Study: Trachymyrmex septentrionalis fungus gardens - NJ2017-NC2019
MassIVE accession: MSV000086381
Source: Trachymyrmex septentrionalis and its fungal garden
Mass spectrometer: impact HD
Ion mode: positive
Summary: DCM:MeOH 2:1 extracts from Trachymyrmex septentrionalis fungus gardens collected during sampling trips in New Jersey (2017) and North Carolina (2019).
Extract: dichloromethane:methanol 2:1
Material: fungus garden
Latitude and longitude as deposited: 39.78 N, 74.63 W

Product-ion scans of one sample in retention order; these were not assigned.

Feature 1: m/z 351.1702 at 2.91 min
105.0418 10
107.0576 21
119.0594 13
121.0387 12
121.0766 9
133.0752 9
143.0591 12
145.0780 11
147.0578 14
149.0720 10
155.0624 11
157.0777 27
159.0578 9
159.0935 16
161.0754 15
169.0794 24
171.0954 14
173.0775 11
173.1130 14
183.0947 11
185.0757 11
199.0938 9
211.1326 11
213.1074 11
243.1217 10
245.1403 9
249.0965 10
257.1393 10
261.1322 9
291.1497 11
314.1662 11
335.1353 10
349.1162 12
349.1535 26
349.1957 12
351.1676 100

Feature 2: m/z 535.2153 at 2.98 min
119.0577 4
131.0613 3
145.0408 14
217.0693 7
224.1033 4
229.0687 3
235.1319 6
251.1300 14
253.1440 6
254.1145 3
265.1274 4
269.1404 12
277.0957 3
279.1272 6
282.1157 5
297.0997 3
297.1372 99
298.1404 18
299.1460 5
305.1269 4
307.1416 6
315.1483 100
316.1506 25
317.1602 3
325.1465 3
343.1457 48
344.1491 10
361.1561 6
533.3036 3
535.2081 4

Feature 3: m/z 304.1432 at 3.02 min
184.0926 8
185.1047 3
212.1260 24
213.1308 4
276.1452 5
286.1680 100
287.1720 18
304.1426 8

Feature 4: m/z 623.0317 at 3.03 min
287.9363 4
289.9328 7
311.9381 4
331.9446 10
351.9510 9
353.9459 4
373.9567 4
393.9630 20
413.9706 15
415.9658 12
455.9826 19
457.9786 5
475.9895 18
477.9862 32
478.9854 4
540.0044 86
541.0043 8
558.0147 27
623.0314 100

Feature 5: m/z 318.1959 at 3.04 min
198.1091 4
199.1163 3
216.1228 1
225.1106 1
272.1520 1
287.1770 1
300.1845 26
301.1878 6
318.1962 100

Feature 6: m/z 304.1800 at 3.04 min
184.0929 5
185.1010 4
271.1435 3
286.1683 100
287.1715 16
304.1800 21

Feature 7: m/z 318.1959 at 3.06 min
198.1106 5
199.1172 3
216.1223 2
217.1284 1
272.1523 1
287.1741 1
300.1848 31
301.1888 6
318.1962 100

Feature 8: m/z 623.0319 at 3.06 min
269.9254 4
289.9310 6
290.9166 4
329.9495 4
331.9453 9
351.9522 7
353.9479 5
373.9573 5
393.9634 16
413.9719 12
415.9668 12
455.9829 17
457.9784 5
475.9907 18
477.9855 34
478.9842 4
540.0042 87
541.0074 9
558.0150 30
623.0320 100

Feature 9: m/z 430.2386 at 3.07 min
81.0401 3
99.0154 6
102.0627 5
115.0123 12
123.0916 17
159.0432 39
160.0467 5
176.0710 4
216.1063 100
217.1089 14
242.1242 7
428.2264 3
430.2386 10

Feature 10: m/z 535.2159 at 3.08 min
123.0548 5
145.0415 14
149.0737 4
161.0746 4
167.0846 9
171.0950 5
211.0930 5
217.0709 5
251.1264 10
252.1302 7
253.1400 9
265.1258 7
269.1415 11
270.1403 4
277.0904 7
279.1100 6
281.0867 33
282.0943 5
282.1154 7
291.1468 5
297.1367 68
298.1402 20
299.1510 6
305.1253 9
307.1445 4
314.1325 4
315.1479 100
316.1527 25
317.1641 5
343.1448 43
344.1469 7
345.1609 6
361.1561 11
471.1977 8
533.2829 4
535.2186 9

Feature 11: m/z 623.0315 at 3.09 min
125.9662 4
269.9228 5
274.9195 4
287.9370 4
289.9307 7
291.9266 5
311.9354 4
329.9477 4
331.9445 12
333.9401 4
349.9554 4
351.9506 10
353.9481 5
373.9554 5
393.9633 25
395.9600 5
413.9705 15
415.9669 14
455.9831 21
457.9798 7
475.9895 23
477.9853 40
478.9764 4
540.0037 92
541.0059 10
558.0139 31
559.0183 4
623.0314 100

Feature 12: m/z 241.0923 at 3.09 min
79.0231 5
91.0262 6
93.0404 8
95.0571 4
105.0412 16
107.0580 100
119.0590 4
121.0755 19
123.0581 4
125.0723 5
137.0706 3
143.0632 3
147.0578 5
147.0938 4
149.0724 17
157.0448 3
167.0848 26
169.0817 3
198.0464 4

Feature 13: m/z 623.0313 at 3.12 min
289.9317 6
331.9439 8
351.9520 6
393.9635 17
413.9714 12
415.9663 10
455.9832 17
457.9798 5
475.9906 18
477.9864 34
478.9891 4
540.0039 81
541.0078 9
558.0149 26
623.0321 100

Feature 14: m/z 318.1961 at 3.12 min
198.1099 4
300.1845 100
301.1874 16
318.1957 38

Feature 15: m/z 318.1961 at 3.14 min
198.1099 4
300.1848 100
301.1884 16
318.1962 10

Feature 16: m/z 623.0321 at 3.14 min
269.9238 4
289.9327 6
331.9445 11
351.9511 7
373.9576 4
393.9638 17
395.9599 4
413.9709 13
415.9667 11
455.9829 16
457.9772 4
475.9915 19
477.9858 33
540.0039 86
541.0062 10
558.0148 27
559.0165 4
623.0326 100

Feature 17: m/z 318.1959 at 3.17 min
155.0620 3
159.0963 3
171.0589 3
198.0835 3
198.1104 4
211.0943 6
212.0980 3
229.1059 7
254.1756 8
300.1843 100
301.1865 18
318.1953 13

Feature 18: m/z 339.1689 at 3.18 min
107.0580 9
109.0362 7
119.0592 20
121.0729 9
131.0604 24
133.0775 18
137.0363 7
143.0621 7
145.0776 17
147.0573 12
147.0920 10
149.0718 8
151.0515 9
157.0785 10
159.0571 9
159.0940 14
161.0743 9
163.0918 9
169.0823 7
171.0983 17
173.0750 10
173.1125 16
175.0904 11
187.0919 11
187.1307 7
189.1065 10
199.1301 12
213.1451 8
229.1414 10
231.1559 8
241.1094 7
295.1745 11
321.1629 8
337.1538 17
337.2078 10
339.1681 100

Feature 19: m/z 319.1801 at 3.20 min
105.0420 9
131.0620 9
143.0627 7
145.0768 11
147.0920 9
155.0636 16
157.0788 8
159.0590 7
159.0943 8
169.0807 7
171.0592 26
171.0942 10
173.0757 9
173.1113 8
175.0926 7
181.0824 7
183.0594 7
183.0970 9
195.0970 7
197.1140 6
198.1105 7
207.0975 8
210.0858 10
211.0961 12
214.0818 13
215.0882 7
225.1112 36
229.1068 100
230.1086 17
254.1776 17
265.1435 9
283.1565 15
300.1477 14
300.1854 46
301.1837 12
319.1806 18

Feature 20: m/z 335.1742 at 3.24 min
95.0560 22
97.0351 16
105.0420 21
119.0591 30
121.0759 27
131.0589 15
133.0763 33
135.0553 20
143.0623 30
145.0776 23
147.0577 29
147.0939 14
157.0791 19
159.0958 34
161.0733 21
161.1109 14
163.0541 18
169.0816 21
171.0964 20
173.1099 29
177.0703 16
181.0820 19
183.0959 20
185.0744 29
185.1131 21
187.1302 15
197.0772 25
197.1124 18
211.0937 19
217.0709 48
223.0965 15
243.0854 25
272.0557 18
317.1599 25
333.1588 29
335.1732 100

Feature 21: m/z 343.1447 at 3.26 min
93.0401 11
119.0612 14
131.0609 12
133.0766 18
143.0626 16
145.0419 16
145.0787 21
147.0589 11
149.0743 14
157.0787 24
159.0953 20
161.0754 16
171.0593 13
171.0953 11
177.0719 11
185.0770 14
195.0609 16
197.0779 16
203.0508 10
203.0888 19
209.0801 34
217.0688 58
223.0930 17
223.1339 13
224.1035 34
225.1107 15
235.1313 15
251.1288 69
252.1324 11
255.0865 13
259.1535 13
268.0950 12
279.1225 15
283.1593 13
297.1371 100
298.1407 21

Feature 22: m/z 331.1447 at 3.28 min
145.0422 4
155.0637 3
157.0436 4
171.0599 5
173.0396 12
183.0606 9
183.0975 3
187.0562 50
188.0598 6
195.0616 9
196.0700 5
197.0769 8
199.0575 9
207.0985 7
209.0787 12
210.0848 5
211.0574 3
213.0747 7
223.0593 3
223.0952 8
224.1037 19
225.0749 13
225.1110 43
226.1151 7
238.0831 9
239.0903 6
249.1131 9
252.1007 5
267.1249 100
268.1277 17
313.1328 8
331.1432 4

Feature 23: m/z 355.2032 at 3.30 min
95.0563 10
105.0419 20
107.0577 11
119.0595 57
121.0751 26
123.0531 9
131.0616 20
133.0769 31
137.0723 10
143.0629 19
145.0782 34
147.0939 16
157.0794 27
159.0952 28
161.0747 16
163.0905 12
165.0705 12
169.0805 17
171.0964 38
173.1111 20
175.0917 9
179.0865 10
185.1120 13
197.1134 12
199.1290 11
211.1307 19
215.1257 11
217.1056 14
227.1635 100
228.1669 13
237.1487 16
255.1599 37
256.1660 10
273.1714 55
274.1753 9
353.1837 16

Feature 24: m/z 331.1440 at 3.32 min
95.0566 17
107.0588 14
109.0735 11
121.0773 15
131.0606 15
145.0426 14
145.0786 14
149.0727 13
157.0785 11
159.0595 51
159.0952 18
161.0734 13
169.0804 11
171.0958 12
173.0390 13
183.0597 26
185.1150 12
187.0561 100
197.0784 19
199.0570 26
207.0993 15
209.1159 12
211.0940 21
213.0740 16
225.0760 27
225.1120 41
239.0896 14
251.1292 21
267.1256 63
268.1295 14
269.1377 12
300.1848 21
314.1653 65
315.1684 14
329.1660 21
331.1444 22

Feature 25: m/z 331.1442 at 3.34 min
105.0428 5
107.0582 5
117.0424 5
131.0601 7
135.0560 5
143.0635 5
145.0423 10
145.0785 5
149.0736 5
159.0587 26
161.0725 6
169.0811 8
173.0389 5
183.0611 11
183.0977 7
187.0563 100
188.0591 7
195.0988 7
197.0789 7
199.0582 9
199.0925 5
213.0737 6
225.0753 10
225.1114 21
227.1276 5
239.0903 5
239.1261 6
249.1138 5
251.1299 5
267.1243 25
269.1399 7
300.1861 7
314.1651 38
315.1683 6
329.1661 5
331.1437 13

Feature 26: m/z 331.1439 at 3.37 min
107.0568 10
119.0584 9
133.0398 8
133.0765 11
145.0784 18
147.0582 16
157.0790 12
159.0577 16
161.0359 8
169.0819 10
171.0606 10
173.0410 10
173.0793 10
183.0600 16
183.0990 9
185.1133 9
187.0558 100
188.0585 8
197.0774 16
199.0940 9
201.0764 11
207.1005 11
209.0782 10
209.1143 12
213.0729 14
223.0950 12
225.0763 8
225.1116 30
226.1118 10
229.1068 11
239.1290 14
251.1292 10
267.1248 50
314.1656 17
315.1715 8
331.1418 34

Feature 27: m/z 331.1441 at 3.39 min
95.0562 18
131.0609 16
143.0624 21
147.0567 19
157.0795 17
161.0724 16
171.0591 24
171.0975 16
173.0385 38
183.0604 21
187.0561 50
195.0624 27
197.0772 41
197.1149 17
199.0570 28
207.0995 24
210.0865 16
211.0591 20
211.0935 32
213.0735 79
223.0971 19
224.1035 27
225.0741 43
225.1113 69
226.1155 17
237.0754 20
239.0917 97
240.0940 16
249.1133 58
253.0724 95
253.1076 18
254.0760 17
267.0891 29
267.1244 100
295.1208 29
331.1417 27

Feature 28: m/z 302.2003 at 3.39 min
91.0244 1
93.0405 1
95.0193 1
105.0419 1
117.0439 1
121.0752 1
131.0614 1
133.0762 1
135.0563 1
147.0563 1
155.0636 1
157.0805 1
159.0947 1
161.0771 1
171.0594 1
171.0954 1
173.0748 1
185.0785 1
185.1115 1
186.1103 1
187.0948 1
188.1245 1
193.0753 1
197.1115 1
198.1092 1
199.0891 1
200.1268 5
201.1329 5
213.0742 2
213.1088 1
255.1615 1
272.1537 1
286.1677 1
287.1731 1
300.1836 11
302.2003 100

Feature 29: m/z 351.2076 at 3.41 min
93.0401 48
95.0558 44
105.0415 60
107.0576 53
119.0589 64
121.0752 42
131.0613 58
133.0766 65
135.0553 32
143.0630 46
145.0781 97
147.0575 49
147.0938 97
157.0781 54
159.0941 91
161.1114 55
171.0967 100
173.1120 78
183.0977 51
185.1133 62
187.0916 34
187.1283 35
199.0939 32
209.1112 40
225.1480 39
241.1797 37
243.1590 32
251.1643 39
267.1624 35
269.1776 52
285.1751 37
287.1868 77
331.1801 46
349.1507 85
349.1898 52
351.2054 56

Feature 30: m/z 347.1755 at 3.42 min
105.0429 20
107.0566 32
119.0593 35
131.0601 26
133.0768 23
145.0788 36
147.0943 19
151.0525 20
157.0791 22
159.0930 51
163.0555 25
171.0606 21
171.0966 41
177.0710 23
185.0750 28
197.0763 24
197.1132 27
199.1297 19
203.0546 23
203.0904 21
209.1159 20
223.0927 19
225.1097 41
225.1470 20
227.1270 27
229.1066 32
241.1085 30
267.1614 29
283.1202 100
283.1548 56
284.1253 23
285.1731 29
287.1891 20
329.1271 29
331.1784 81
347.1744 59

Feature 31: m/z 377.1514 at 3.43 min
107.0571 28
109.0727 20
143.0626 22
145.0789 25
147.0932 44
159.0592 31
159.0949 42
169.0807 27
173.0726 24
173.1136 21
175.0924 38
187.0547 24
197.1150 24
201.0731 21
211.0908 23
211.1290 28
217.1419 25
225.1106 23
227.1274 72
229.1046 22
245.1398 85
251.1279 26
255.1231 25
269.1430 35
271.1573 21
273.1366 39
279.1274 34
281.1422 34
291.1469 100
295.1240 28
297.1370 38
299.1516 32
313.1324 23
375.1681 33
375.2046 51
377.1500 49

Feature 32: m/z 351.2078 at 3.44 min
93.0402 37
105.0424 60
107.0585 41
119.0591 64
121.0754 83
131.0601 68
133.0769 71
135.0565 51
135.0923 33
143.0609 34
145.0775 96
147.0576 43
147.0941 86
157.0796 58
159.0955 90
161.1116 51
169.0802 33
171.0951 68
173.1125 100
175.1278 33
185.1125 42
197.1136 40
199.1298 38
215.1250 39
217.1413 45
227.1263 32
233.1397 67
241.1797 52
251.1662 34
269.1775 42
285.1718 63
287.1880 88
331.1790 58
349.1539 53
349.1881 45
351.2047 38

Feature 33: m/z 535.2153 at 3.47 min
147.9810 7
187.0562 29
188.0591 5
215.0535 11
251.1292 6
269.1405 9
297.1373 52
298.1397 12
299.1523 9
315.1490 100
316.1531 23
317.1555 4
343.1451 25
344.1492 7
345.1549 3
409.2283 3
411.2441 6
429.2572 6
500.2418 4
517.2087 7
518.2504 3
533.2711 7

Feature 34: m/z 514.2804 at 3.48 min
125.9972 32
143.0619 6
157.0782 11
159.0957 5
169.0794 6
208.0470 29
209.1143 9
211.1295 17
227.1283 9
235.1325 5
253.1437 20
261.1490 6
267.1613 6
279.1591 7
293.1770 5
297.1375 8
307.2298 6
317.2155 13
333.2125 9
335.2273 100
336.2314 27
343.1464 8
351.2222 13
353.2387 24
354.2427 5
369.2340 6
371.2518 7
453.2555 6
460.2454 20
461.2480 6
478.2599 14
479.2602 6
494.2536 6
496.2689 8
511.2971 16
512.2966 9

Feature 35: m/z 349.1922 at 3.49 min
95.0566 40
105.0418 62
107.0581 53
119.0590 76
121.0757 71
131.0616 49
133.0765 62
143.0628 47
145.0770 84
147.0579 49
147.0938 48
149.0731 54
157.0815 41
159.0955 100
161.1107 42
171.0953 43
173.1134 51
175.0921 47
183.0951 55
185.1126 45
187.0924 48
189.0719 49
189.1088 38
199.1291 53
211.1307 43
225.1124 34
233.0998 39
239.1648 51
243.1592 35
257.1759 66
267.1618 37
283.1567 54
285.1728 70
287.1902 68
331.1797 67
349.1879 85

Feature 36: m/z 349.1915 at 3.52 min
95.0565 38
105.0413 31
107.0585 36
109.0737 45
119.0596 53
121.0752 35
131.0617 54
133.0772 81
135.0566 37
145.0428 31
145.0793 48
147.0574 54
147.0941 40
157.0788 38
159.0592 30
159.0963 53
161.0752 51
171.0954 36
173.1117 39
175.0917 36
183.0975 41
185.1138 57
199.1303 36
225.1479 32
233.0995 34
239.1640 32
243.1602 29
257.1772 53
267.1606 32
283.1201 38
285.1719 73
303.1860 46
329.1282 41
331.1805 53
347.1403 56
349.1886 100

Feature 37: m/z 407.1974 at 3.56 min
105.0429 8
107.0577 9
109.0364 8
119.0594 9
121.0743 11
123.0540 10
133.0758 8
135.0927 13
145.0783 17
147.0929 8
157.0771 8
159.0956 17
161.1133 9
171.0974 8
173.0757 8
173.1109 7
175.0912 10
183.0962 8
201.0713 17
201.1432 8
233.1000 12
251.1132 15
253.1800 13
255.1581 8
283.1580 9
329.1653 17
331.0705 12
335.1764 12
345.1361 10
345.1945 7
369.1602 15
387.2050 7
389.1883 13
405.1806 83
405.2173 84
407.1989 100

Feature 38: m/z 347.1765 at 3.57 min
107.0579 3
145.0417 4
145.0780 9
159.0588 29
161.0383 25
161.0741 6
169.0801 7
171.0598 10
172.0673 3
173.0756 7
185.0763 10
187.0564 3
187.0920 10
188.0642 4
189.0714 3
199.0932 4
201.0732 100
202.0760 11
213.0737 16
219.0857 11
227.0909 31
228.0936 4
241.1441 4
265.1447 8
283.1569 14
329.1647 22
330.1686 3

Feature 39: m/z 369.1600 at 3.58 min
95.0563 24
105.0414 19
107.0579 23
119.0595 20
121.0747 21
123.0894 14
131.0625 24
133.0766 24
135.0556 23
135.0921 18
143.0609 21
145.0772 30
147.0939 30
149.0730 15
157.0799 19
159.0599 14
159.0954 40
161.1111 18
163.0895 14
171.0963 19
173.1116 27
185.1135 19
187.1301 14
189.1101 21
199.1283 16
225.1467 18
227.1640 16
241.1805 19
257.1770 23
267.1611 17
269.1769 32
275.1878 18
285.1726 17
287.1882 47
303.1841 17
369.1591 100

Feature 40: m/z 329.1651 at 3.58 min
107.0583 17
119.0593 14
131.0628 15
133.0767 12
140.1198 24
143.0615 27
145.0789 17
147.0578 31
155.0645 15
159.0585 24
161.0371 21
163.0538 12
169.0838 15
171.0925 12
172.0676 13
173.0753 29
184.1143 23
185.0753 18
194.1354 23
195.0957 13
197.0790 11
199.0941 25
201.0726 100
202.0753 11
209.1139 16
211.0973 22
212.1474 28
213.0738 23
225.1116 17
227.0897 54
237.1478 23
267.1605 14
283.1563 29
314.1647 52
327.1508 14
329.1646 24
